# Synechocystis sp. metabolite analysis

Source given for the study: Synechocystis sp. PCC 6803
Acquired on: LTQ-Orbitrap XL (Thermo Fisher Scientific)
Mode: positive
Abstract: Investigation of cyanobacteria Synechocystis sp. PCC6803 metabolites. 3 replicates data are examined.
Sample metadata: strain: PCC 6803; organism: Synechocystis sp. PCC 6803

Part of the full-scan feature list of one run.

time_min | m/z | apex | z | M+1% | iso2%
14.38 | 530.898 | 3.7e4 | - | - | -
14.38 | 588.878 | 3.3e4 | - | - | -
14.43 | 876.893 | 1.9e5 | 1 | 24 | -
14.43 | 566.896 | 1.7e5 | - | - | -
14.43 | 854.911 | 1.7e5 | - | - | -
14.43 | 675.910 | 1.5e5 | - | - | -
14.43 | 822.964 | 1.5e5 | - | - | -
14.43 | 860.920 | 1.4e5 | - | - | -
14.43 | 671.900 | 1.3e5 | - | - | -
14.43 | 892.867 | 1.2e5 | - | - | -
14.43 | 582.870 | 1.2e5 | - | - | -
14.43 | 898.875 | 1.1e5 | - | - | -
14.43 | 693.882 | 1.0e5 | - | - | -
14.43 | 1039.921 | 8.9e4 | - | - | -
14.43 | 621.980 | 8.8e4 | - | - | -
14.43 | 1001.964 | 8.8e4 | - | - | -
14.43 | 751.905 | 7.6e4 | - | - | -
14.43 | 675.993 | 6.1e4 | - | - | -
14.43 | 1045.929 | 5.6e4 | - | - | -
14.43 | 844.946 | 5.2e4 | - | - | -
14.43 | 882.901 | 4.6e4 | - | - | -
14.43 | 806.990 | 4.1e4 | - | - | -
14.43 | 898.959 | 3.6e4 | - | - | -
14.49 | 544.914 | 2.0e5 | - | - | -
14.49 | 763.026 | 1.9e5 | - | - | -
14.49 | 785.007 | 1.8e5 | 1 | 29 | 31
14.49 | 528.940 | 1.8e5 | - | - | -
14.49 | 948.035 | 1.8e5 | 1 | 31 | 39
14.49 | 593.990 | 1.8e5 | - | - | -
14.49 | 578.016 | 1.7e5 | - | - | -
14.49 | 910.079 | 1.6e5 | - | - | -
14.49 | 556.034 | 1.6e5 | - | - | -
14.49 | 964.009 | 1.6e5 | - | - | -
14.49 | 926.053 | 1.6e5 | - | - | -
14.49 | 540.060 | 1.5e5 | - | - | -
14.49 | 725.070 | 1.4e5 | - | - | -
14.49 | 985.991 | 1.4e5 | 1 | 40 | 43
14.49 | 1023.947 | 1.1e5 | 1 | 49 | 56
14.49 | 1007.973 | 1.1e5 | - | - | -
14.49 | 490.984 | 1.1e5 | - | - | -
14.49 | 339.077 | 1.0e5 | - | - | -
14.49 | 932.061 | 9.8e4 | - | - | -
14.49 | 1171.000 | 9.5e4 | - | - | -
14.49 | 856.909 | 9.5e4 | - | - | -
14.49 | 970.017 | 9.3e4 | - | - | -
14.49 | 1133.044 | 9.1e4 | - | - | -
14.49 | 780.997 | 9.0e4 | - | - | -
14.49 | 150.067 | 8.9e4 | - | - | -
14.49 | 713.949 | 8.9e4 | - | - | -
14.49 | 818.953 | 8.8e4 | - | - | -
14.49 | 399.015 | 8.2e4 | - | - | -
14.49 | 741.044 | 8.1e4 | - | - | -
14.49 | 1117.071 | 7.9e4 | - | - | -
14.49 | 1208.957 | 7.5e4 | - | - | -
14.49 | 767.879 | 6.7e4 | - | - | -
14.49 | 765.023 | 6.1e4 | - | - | -
14.49 | 412.978 | 6.1e4 | - | - | -
14.49 | 769.033 | 6.1e4 | - | - | -
14.49 | 824.961 | 5.9e4 | - | - | -
14.49 | 562.042 | 5.6e4 | - | - | -
14.49 | 1155.026 | 5.5e4 | - | - | -
14.49 | 1057.132 | 5.5e4 | - | - | -
14.49 | 932.888 | 5.4e4 | 2 | 99 | -
14.49 | 966.006 | 5.4e4 | - | - | -
14.49 | 595.988 | 5.2e4 | - | - | -
14.49 | 379.032 | 4.8e4 | - | - | -
14.49 | 932.818 | 4.7e4 | - | - | -
14.49 | 1893.092 | 4.2e4 | - | - | -
14.49 | 1248.911 | 3.5e4 | - | - | -
14.54 | 295.114 | 2.1e5 | - | - | -
14.54 | 506.958 | 1.3e5 | - | - | -
14.54 | 584.024 | 1.2e5 | - | - | -
14.54 | 1248.750 | 7.9e4 | 1 | 78 | -
14.54 | 546.912 | 7.8e4 | - | - | -
14.54 | 729.923 | 7.7e4 | - | - | -
14.54 | 361.059 | 7.0e4 | - | - | -
14.54 | 872.123 | 6.8e4 | - | - | -
14.54 | 913.910 | 6.4e4 | - | - | -
14.54 | 186.016 | 6.3e4 | - | - | -
14.54 | 888.097 | 6.1e4 | - | - | -
14.54 | 518.171 | 6.1e4 | - | - | -
14.54 | 894.105 | 6.0e4 | - | - | -
14.54 | 747.051 | 5.6e4 | - | - | -
14.54 | 691.967 | 5.6e4 | - | - | -
14.54 | 450.933 | 5.6e4 | - | - | -
14.54 | 584.868 | 5.0e4 | - | - | -
14.54 | 1079.114 | 4.8e4 | - | - | -
14.54 | 928.049 | 4.4e4 | - | - | -
14.54 | 198.786 | 4.2e4 | - | - | -
14.54 | 530.938 | 4.2e4 | - | - | -
14.54 | 809.967 | 4.1e4 | - | - | -
14.54 | 936.915 | 3.8e4 | - | - | -
14.54 | 524.086 | 3.6e4 | - | - | -
14.60 | 273.136 | 2.2e5 | 1 | 18 | -
14.60 | 466.122 | 1.3e5 | - | - | -
14.60 | 921.897 | 7.9e4 | 2 | 122 | -
14.60 | 512.966 | 7.2e4 | - | - | -
14.60 | 581.988 | 7.0e4 | - | - | -
14.60 | 940.875 | 5.6e4 | 2 | 79 | -
14.60 | 288.165 | 5.3e4 | - | - | -
14.60 | 377.122 | 4.0e4 | - | - | -
14.65 | 175.108 | 2.1e5 | - | - | -
14.65 | 305.975 | 1.4e5 | - | - | -
14.65 | 478.942 | 9.5e4 | - | - | -
14.65 | 361.903 | 8.3e4 | - | - | -
14.65 | 327.957 | 7.5e4 | - | - | -
14.65 | 550.922 | 6.7e4 | - | - | -
14.65 | 805.835 | 4.3e4 | - | - | -
14.65 | 735.931 | 4.2e4 | - | - | -
14.65 | 568.894 | 4.1e4 | - | - | -
14.65 | 345.929 | 3.4e4 | - | - | -
14.71 | 277.139 | 1.3e5 | - | - | -
14.71 | 636.842 | 1.3e5 | - | - | -
14.71 | 704.829 | 7.7e4 | - | - | -
14.71 | 1127.472 | 7.3e4 | 1 | 73 | -
14.71 | 604.852 | 5.8e4 | - | - | -
14.71 | 788.790 | 4.2e4 | - | - | -
14.78 | 481.864 | 1.8e5 | - | - | -
14.78 | 397.861 | 1.4e5 | - | - | -
14.78 | 583.798 | 6.6e4 | - | - | -
14.78 | 599.772 | 5.9e4 | - | - | -
14.78 | 681.735 | 5.5e4 | - | - | -
14.78 | 604.894 | 5.2e4 | - | - | -
14.78 | 765.696 | 5.2e4 | - | - | -
14.78 | 804.765 | 5.0e4 | - | - | -
14.78 | 481.822 | 5.0e4 | - | - | -
14.78 | 751.720 | 4.9e4 | - | - | -
14.78 | 399.901 | 4.7e4 | - | - | -
14.78 | 806.762 | 4.1e4 | - | - | -
14.78 | 346.893 | 3.6e4 | - | - | -
14.78 | 315.095 | 3.0e4 | - | - | -
14.82 | 397.903 | 2.1e5 | - | - | -
14.82 | 313.941 | 2.1e5 | - | - | -
14.82 | 1018.374 | 2.0e5 | 1 | 47 | -
14.82 | 581.799 | 1.6e5 | - | - | -
14.82 | 331.080 | 1.5e5 | - | - | -
14.82 | 565.826 | 1.5e5 | - | - | -
14.82 | 381.887 | 1.4e5 | - | - | -
14.82 | 665.761 | 1.3e5 | - | - | -
14.82 | 243.965 | 1.2e5 | - | - | -
14.82 | 376.807 | 1.1e5 | - | - | -
14.82 | 649.787 | 9.1e4 | - | - | -
14.82 | 733.748 | 9.1e4 | - | - | -
14.82 | 503.804 | 8.3e4 | - | - | -
14.82 | 667.759 | 7.9e4 | - | - | -
14.82 | 206.009 | 7.9e4 | - | - | -
14.82 | 749.722 | 7.5e4 | - | - | -
14.82 | 515.810 | 7.0e4 | - | - | -
14.82 | 465.848 | 7.0e4 | - | - | -
14.82 | 465.890 | 6.6e4 | - | - | -
14.82 | 633.813 | 6.3e4 | - | - | -
14.82 | 717.775 | 6.3e4 | - | - | -
14.82 | 381.929 | 6.1e4 | - | - | -
14.82 | 833.684 | 6.1e4 | - | - | -
14.82 | 1126.639 | 6.0e4 | 1 | 33 | -
14.82 | 735.746 | 5.9e4 | - | - | -
14.82 | 483.862 | 5.4e4 | - | - | -
14.82 | 297.895 | 5.0e4 | - | - | -
14.82 | 587.765 | 5.0e4 | - | - | -
14.82 | 901.671 | 4.8e4 | - | - | -
14.82 | 567.824 | 4.7e4 | - | - | -
14.82 | 571.792 | 4.7e4 | - | - | -
14.82 | 651.785 | 4.7e4 | - | - | -
14.82 | 487.830 | 4.6e4 | - | - | -
14.82 | 519.778 | 3.9e4 | - | - | -
14.82 | 1139.592 | 3.9e4 | - | - | -
14.82 | 330.919 | 3.8e4 | - | - | -
14.82 | 671.727 | 3.7e4 | - | - | -
14.82 | 655.753 | 3.7e4 | - | - | -
14.82 | 801.736 | 3.6e4 | - | - | -
14.82 | 223.981 | 3.0e4 | - | - | -
14.86 | 184.027 | 1.5e5 | - | - | -
14.86 | 460.768 | 1.2e5 | - | - | -
14.86 | 214.850 | 8.7e4 | - | - | -
14.86 | 848.872 | 6.8e4 | 2 | 64 | -
14.86 | 846.629 | 5.7e4 | - | - | -
14.86 | 1002.400 | 5.6e4 | - | - | -
14.86 | 549.852 | 5.3e4 | - | - | -
14.86 | 628.691 | 5.1e4 | - | - | -
14.86 | 365.882 | 4.9e4 | - | - | -
14.86 | 450.760 | 4.4e4 | - | - | -
14.86 | 325.105 | 4.4e4 | - | - | -
14.86 | 281.921 | 4.1e4 | - | - | -
14.86 | 194.118 | 3.9e4 | - | - | -
14.86 | 381.856 | 3.6e4 | - | - | -
14.86 | 903.669 | 3.0e4 | - | - | -
14.90 | 594.745 | 1.9e5 | - | - | -
14.90 | 610.719 | 1.9e5 | - | - | -
14.90 | 542.731 | 1.4e5 | - | - | -
14.90 | 192.910 | 1.4e5 | - | - | -
14.90 | 678.706 | 1.3e5 | - | - | -
14.90 | 380.774 | 1.2e5 | - | - | -
14.90 | 448.762 | 1.2e5 | - | - | -
14.90 | 694.680 | 1.0e5 | - | - | -
14.90 | 762.668 | 1.0e5 | - | - | -
14.90 | 662.732 | 9.0e4 | - | - | -
14.90 | 596.743 | 7.8e4 | - | - | -
14.90 | 544.729 | 7.8e4 | - | - | -
14.90 | 612.717 | 7.6e4 | - | - | -
14.90 | 626.693 | 7.6e4 | - | - | -
14.90 | 778.641 | 7.2e4 | - | - | -
14.90 | 616.685 | 6.2e4 | - | - | -
14.90 | 696.678 | 6.0e4 | - | - | -
14.90 | 862.603 | 5.4e4 | - | - | -
14.90 | 930.591 | 4.9e4 | - | - | -
14.90 | 764.665 | 4.6e4 | - | - | -
14.90 | 294.843 | 3.9e4 | - | - | -
14.90 | 548.697 | 3.8e4 | - | - | -
14.90 | 466.734 | 3.7e4 | - | - | -
14.90 | 814.681 | 3.6e4 | - | - | -
14.90 | 890.853 | 3.5e4 | - | - | -
14.90 | 1141.098 | 3.4e4 | - | - | -
14.90 | 248.933 | 3.2e4 | - | - | -
14.90 | 864.601 | 3.1e4 | - | - | -
14.90 | 712.652 | 3.1e4 | - | - | -
14.90 | 447.861 | 2.9e4 | - | - | -
14.94 | 296.813 | 2.2e5 | - | - | -
14.94 | 280.839 | 2.0e5 | - | - | -
14.94 | 180.003 | 1.2e5 | - | - | -
14.94 | 528.755 | 1.2e5 | - | - | -
14.94 | 176.894 | 1.1e5 | - | - | -
14.94 | 428.820 | 1.0e5 | - | - | -
14.94 | 973.364 | 8.6e4 | 1 | 48 | -
14.94 | 263.965 | 7.6e4 | - | - | -
14.94 | 680.704 | 6.1e4 | - | - | -
14.94 | 746.694 | 5.7e4 | - | - | -
14.94 | 310.829 | 5.4e4 | - | - | -
14.94 | 830.655 | 5.0e4 | - | - | -
14.94 | 363.900 | 5.0e4 | - | - | -
14.94 | 914.616 | 4.7e4 | - | - | -
14.94 | 848.627 | 4.6e4 | - | - | -
14.94 | 684.672 | 4.4e4 | - | - | -
14.94 | 664.730 | 4.4e4 | - | - | -
14.94 | 382.772 | 4.2e4 | - | - | -
14.94 | 326.845 | 4.0e4 | - | - | -
14.94 | 449.971 | 3.8e4 | - | - | -
14.94 | 618.683 | 3.3e4 | - | - | -
14.98 | 364.800 | 1.9e5 | - | - | -
14.98 | 279.939 | 8.9e4 | - | - | -
14.98 | 347.926 | 8.2e4 | - | - | -
14.98 | 532.723 | 8.1e4 | - | - | -
14.98 | 464.736 | 6.4e4 | - | - | -
14.98 | 298.811 | 6.2e4 | - | - | -
14.98 | 366.010 | 6.0e4 | - | - | -
14.98 | 431.887 | 5.9e4 | - | - | -
14.98 | 780.639 | 4.2e4 | - | - | -
14.98 | 710.654 | 4.2e4 | - | - | -
14.98 | 832.653 | 4.1e4 | - | - | -
14.98 | 1139.606 | 4.0e4 | 1 | 90 | -
14.98 | 534.721 | 3.9e4 | - | - | -
14.98 | 499.875 | 3.7e4 | - | - | -
14.98 | 198.876 | 3.7e4 | - | - | -
14.98 | 700.646 | 3.5e4 | - | - | -
14.98 | 998.578 | 3.5e4 | - | - | -
14.98 | 515.849 | 3.5e4 | - | - | -
14.98 | 235.176 | 3.4e4 | - | - | -
14.98 | 255.103 | 3.1e4 | - | - | -
14.98 | 583.836 | 3.0e4 | - | - | -
14.98 | 602.708 | 3.0e4 | - | - | -
15.02 | 578.771 | 1.1e5 | - | - | -
15.02 | 1520.794 | 9.3e4 | - | - | -
15.02 | 848.371 | 9.0e4 | - | - | -
15.02 | 830.895 | 8.3e4 | - | - | -
15.02 | 516.749 | 8.1e4 | - | - | -
15.02 | 1520.460 | 8.0e4 | 1 | 118 | 24
15.02 | 432.788 | 7.9e4 | - | - | -
15.02 | 1125.637 | 6.6e4 | - | - | -
15.02 | 600.711 | 6.1e4 | - | - | -
15.02 | 584.737 | 5.5e4 | - | - | -
15.02 | 890.352 | 4.0e4 | - | - | -
15.02 | 293.053 | 3.9e4 | - | - | -
15.02 | 415.913 | 3.5e4 | - | - | -
15.02 | 768.634 | 3.5e4 | - | - | -
15.02 | 882.866 | 3.0e4 | - | - | -
15.07 | 1521.128 | 9.0e4 | - | - | -
15.07 | 366.798 | 5.2e4 | - | - | -
15.07 | 530.991 | 5.0e4 | - | - | -
15.07 | 580.769 | 3.7e4 | - | - | -
15.07 | 388.073 | 3.5e4 | - | - | -
15.12 | 447.030 | 1.7e5 | - | - | -
15.12 | 315.900 | 1.6e5 | - | - | -
15.12 | 277.944 | 1.4e5 | - | - | -
15.12 | 331.874 | 1.3e5 | - | - | -
15.12 | 293.918 | 1.2e5 | - | - | -
15.12 | 231.938 | 1.1e5 | - | - | -
15.12 | 247.912 | 1.0e5 | - | - | -
15.12 | 299.926 | 1.0e5 | - | - | -
15.12 | 840.384 | 8.9e4 | 1 | 45 | -
15.12 | 383.887 | 8.3e4 | - | - | -
15.12 | 483.822 | 8.2e4 | - | - | -
15.12 | 467.848 | 7.8e4 | - | - | -
15.12 | 551.810 | 5.8e4 | - | - | -
15.12 | 415.835 | 5.5e4 | - | - | -
15.12 | 567.784 | 5.3e4 | - | - | -
15.12 | 282.837 | 4.7e4 | - | - | -
15.12 | 367.871 | 4.7e4 | - | - | -
15.12 | 635.771 | 4.1e4 | - | - | -
15.12 | 215.964 | 3.6e4 | - | - | -
15.12 | 614.953 | 3.6e4 | - | - | -
15.12 | 333.872 | 3.6e4 | - | - | -
15.12 | 383.845 | 3.6e4 | - | - | -
15.12 | 719.733 | 3.6e4 | - | - | -
15.12 | 317.898 | 3.4e4 | - | - | -
15.12 | 485.820 | 3.3e4 | - | - | -
15.12 | 569.782 | 3.2e4 | - | - | -
15.12 | 351.897 | 3.2e4 | - | - | -
15.12 | 651.745 | 3.1e4 | - | - | -
15.12 | 619.798 | 2.9e4 | - | - | -
15.18 | 366.133 | 1.7e5 | - | - | -
15.18 | 399.861 | 1.0e5 | - | - | -
15.18 | 504.156 | 8.8e4 | - | - | -
15.18 | 161.092 | 8.3e4 | - | - | -
15.18 | 294.855 | 5.0e4 | - | - | -
15.18 | 545.007 | 4.5e4 | - | - | -
15.18 | 404.089 | 4.1e4 | - | - | -
15.18 | 499.796 | 3.8e4 | - | - | -
15.18 | 451.875 | 3.4e4 | - | - | -
15.18 | 859.403 | 3.3e4 | - | - | -
15.23 | 400.955 | 1.6e5 | - | - | -
15.23 | 233.079 | 8.2e4 | - | - | -
15.23 | 515.018 | 7.0e4 | - | - | -
15.23 | 302.109 | 5.9e4 | - | - | -
15.23 | 1521.795 | 4.9e4 | - | - | -
15.23 | 1520.126 | 4.5e4 | - | - | -
15.23 | 529.033 | 3.6e4 | - | - | -
15.23 | 340.065 | 3.5e4 | - | - | -
15.23 | 553.261 | 3.2e4 | 3 | 69 | -
15.23 | 889.372 | 3.0e4 | 2 | 73 | -
15.29 | 325.043 | 1.8e5 | - | - | -
15.29 | 494.809 | 1.8e5 | - | - | -
15.29 | 266.075 | 1.8e5 | - | - | -
15.29 | 431.056 | 1.5e5 | 1 | 16 | -
15.29 | 348.826 | 1.3e5 | - | - | -
15.29 | 344.859 | 7.5e4 | - | - | -
15.29 | 840.885 | 7.3e4 | - | - | -
15.29 | 350.036 | 6.3e4 | - | - | -
15.29 | 261.970 | 5.6e4 | - | - | -
15.29 | 500.775 | 5.3e4 | - | - | -
15.29 | 298.114 | 5.1e4 | - | - | -
15.29 | 730.720 | 4.4e4 | - | - | -
15.29 | 290.964 | 3.9e4 | - | - | -
15.29 | 995.471 | 3.3e4 | - | - | -
15.34 | 384.981 | 1.7e5 | - | - | -
15.34 | 260.897 | 1.5e5 | - | - | -
15.34 | 264.865 | 1.5e5 | - | - | -
15.34 | 332.853 | 1.4e5 | - | - | -
15.34 | 562.797 | 1.4e5 | - | - | -
15.34 | 630.784 | 1.1e5 | - | - | -
15.34 | 499.043 | 9.2e4 | - | - | -
15.34 | 484.801 | 9.1e4 | - | - | -
15.34 | 682.253 | 7.9e4 | - | - | -
15.34 | 347.025 | 6.4e4 | - | - | -
15.34 | 283.952 | 6.4e4 | - | - | -
15.34 | 412.846 | 6.1e4 | - | - | -
15.34 | 315.059 | 5.5e4 | - | - | -
15.34 | 334.062 | 5.1e4 | - | - | -
15.34 | 278.881 | 4.1e4 | - | - | -
15.34 | 435.900 | 3.1e4 | - | - | -
15.41 | 614.810 | 1.8e5 | - | - | -
15.41 | 178.009 | 1.5e5 | - | - | -
15.41 | 468.827 | 1.3e5 | - | - | -
15.41 | 400.840 | 1.3e5 | - | - | -
15.41 | 886.760 | 9.6e4 | - | - | -
15.41 | 214.006 | 9.4e4 | - | - | -
15.41 | 536.815 | 8.6e4 | - | - | -
15.41 | 1002.400 | 8.4e4 | 1 | 51 | -
15.41 | 954.747 | 8.2e4 | - | - | -
15.41 | 297.967 | 7.8e4 | - | - | -
15.41 | 1022.735 | 7.5e4 | - | - | -
15.41 | 267.978 | 6.9e4 | - | - | -
15.41 | 226.909 | 6.9e4 | - | - | -
15.41 | 328.885 | 6.7e4 | - | - | -
15.41 | 335.965 | 5.7e4 | - | - | -
15.41 | 567.031 | 5.6e4 | - | - | -
15.41 | 176.936 | 5.4e4 | - | - | -
15.41 | 604.802 | 5.4e4 | - | - | -
15.41 | 245.996 | 4.8e4 | - | - | -
15.41 | 672.790 | 4.5e4 | - | - | -
15.41 | 635.018 | 4.3e4 | - | - | -
15.41 | 199.991 | 4.0e4 | - | - | -
15.41 | 152.956 | 3.5e4 | - | - | -
15.41 | 504.850 | 3.3e4 | - | - | -
15.41 | 542.938 | 3.1e4 | - | - | -
15.41 | 487.914 | 3.1e4 | - | - | -
15.41 | 610.925 | 3.0e4 | - | - | -
15.41 | 703.006 | 2.9e4 | - | - | -
15.46 | 384.866 | 2.0e5 | - | - | -
15.46 | 802.799 | 2.0e5 | 1 | 14 | 12
15.46 | 452.853 | 2.0e5 | - | - | -
15.46 | 870.786 | 1.7e5 | - | - | -
15.46 | 520.841 | 1.7e5 | - | - | -
15.46 | 299.085 | 1.6e5 | - | - | -
15.46 | 1006.761 | 1.2e5 | 1 | 20 | -
15.46 | 192.024 | 1.2e5 | - | - | -
15.46 | 938.774 | 1.1e5 | 1 | 20 | -
15.46 | 588.828 | 1.1e5 | - | - | -
15.46 | 321.067 | 9.6e4 | - | - | -
15.46 | 640.825 | 9.4e4 | - | - | -
15.46 | 504.982 | 8.4e4 | - | - | -
15.46 | 281.994 | 7.8e4 | - | - | -
